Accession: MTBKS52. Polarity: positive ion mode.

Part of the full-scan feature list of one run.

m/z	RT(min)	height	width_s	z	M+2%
512.808	0.05	3.0e0	4	-	-
145.934	0.07	2.1e1	3	-	-
186.960	0.08	2.3e1	4	-	-
163.945	0.08	7.1e0	6	-	-
142.961	0.10	1.4e1	3	-	-
140.967	0.10	4.6e0	4	-	-
100.507	0.10	4.1e0	5	-	-
304.901	0.10	2.0e0	4	-	-
102.096	0.12	6.1e0	2	-	-
159.976	0.12	5.1e0	5	-	-
186.963	0.13	3.2e1	6	-	-
118.942	0.14	8.1e0	3	-	-
139.027	0.14	5.1e0	4	-	-
107.952	0.15	7.1e0	4	-	-
185.991	0.16	3.0e0	4	-	-
138.975	0.16	3.0e0	8	-	-
169.971	0.17	2.0e0	5	-	-
154.973	0.18	6.1e0	5	-	-
130.015	0.18	5.1e0	3	-	-
101.967	0.19	2.0e0	5	-	-
135.947	0.20	8.6e0	7	-	-
117.935	0.21	1.4e1	6	-	-
114.970	0.22	1.1e1	7	-	-
241.885	0.22	9.1e0	6	-	-
102.091	0.22	6.2e0	4	-	-
116.976	0.23	4.1e0	4	-	-
171.144	0.23	3.0e0	6	-	-
112.957	0.25	7.1e0	3	-	-
185.986	0.25	2.0e0	6	-	-
241.890	0.26	9.8e0	3	-	-
117.939	0.27	1.4e1	11	-	-
100.933	0.29	3.0e0	4	-	-
186.959	0.30	2.3e1	5	-	-
143.962	0.30	2.1e1	13	-	-
114.965	0.30	7.1e0	3	-	-
263.878	0.30	6.1e0	5	-	-
142.964	0.30	1.5e1	14	-	-
106.996	0.30	3.0e0	5	-	-
281.049	0.31	4.1e0	4	-	-
155.967	0.31	3.0e0	4	-	-
256.854	0.31	2.0e0	4	-	-
157.029	0.35	2.0e0	4	-	-
128.954	0.36	3.4e1	6	-	-
249.055	0.36	3.0e0	6	-	-
114.967	0.36	1.4e1	4	-	-
102.016	0.36	8.1e0	2	-	-
101.964	0.36	3.0e0	4	-	-
137.969	0.37	4.1e0	3	-	-
139.018	0.37	3.0e0	6	-	-
235.861	0.37	2.0e0	4	-	-
128.030	0.38	4.1e0	4	-	-
262.866	0.41	7.1e0	4	-	-
100.505	0.41	3.0e0	5	-	-
124.956	0.42	4.1e0	5	-	-
102.022	0.43	3.0e0	4	-	-
118.940	0.44	5.9e0	3	-	-
114.973	0.45	9.1e0	5	-	-
241.885	0.45	8.1e0	4	-	-
156.962	0.45	5.1e0	4	-	-
243.902	0.45	2.0e0	4	-	-
130.009	0.46	6.1e0	4	-	-
131.969	0.46	5.1e0	5	-	-
100.508	0.49	3.0e0	6	-	-
182.979	0.51	7.1e0	7	-	-
154.966	0.51	5.1e0	4	-	-
100.934	0.52	4.1e0	4	-	-
145.939	0.52	2.3e1	7	-	-
102.095	0.52	1.0e1	3	-	-
271.885	0.52	3.0e0	4	-	-
117.936	0.54	1.7e1	4	-	-
139.966	0.54	1.1e1	7	-	-
111.972	0.54	6.1e0	6	-	-
140.961	0.54	6.1e0	2	-	-
112.951	0.57	7.1e0	4	-	-
111.022	0.57	4.1e0	4	-	-
112.959	0.58	8.9e0	3	-	-
102.090	0.59	7.1e0	5	-	-
140.997	0.60	5.1e0	5	-	-
163.940	0.61	7.1e0	7	-	-
130.015	0.61	4.1e0	4	-	-
186.961	0.62	3.2e1	19	-	-
117.937	0.62	2.1e1	5	-	-
158.004	0.62	8.5e0	4	-	-
195.923	0.62	4.1e0	7	-	-
126.965	0.62	4.1e0	4	-	-
130.967	0.63	3.3e1	6	-	-
186.958	0.63	2.9e1	6	-	-
102.096	0.63	5.1e0	4	-	-
146.958	0.67	3.0e0	4	-	-
146.167	0.68	2.1e1	5	-	-
496.908	0.70	3.5e1	3	-	-
611.894	0.70	3.1e1	3	-	-
170.070	0.70	3.0e1	3	-	-
497.918	0.70	2.7e1	3	-	-
301.899	0.70	2.5e1	5	-	-
156.020	0.70	1.7e1	4	-	-
215.917	0.71	3.5e1	3	-	-
133.002	0.71	3.2e1	4	-	-
674.816	0.71	3.1e1	3	-	-
443.871	0.71	2.9e1	3	-	-
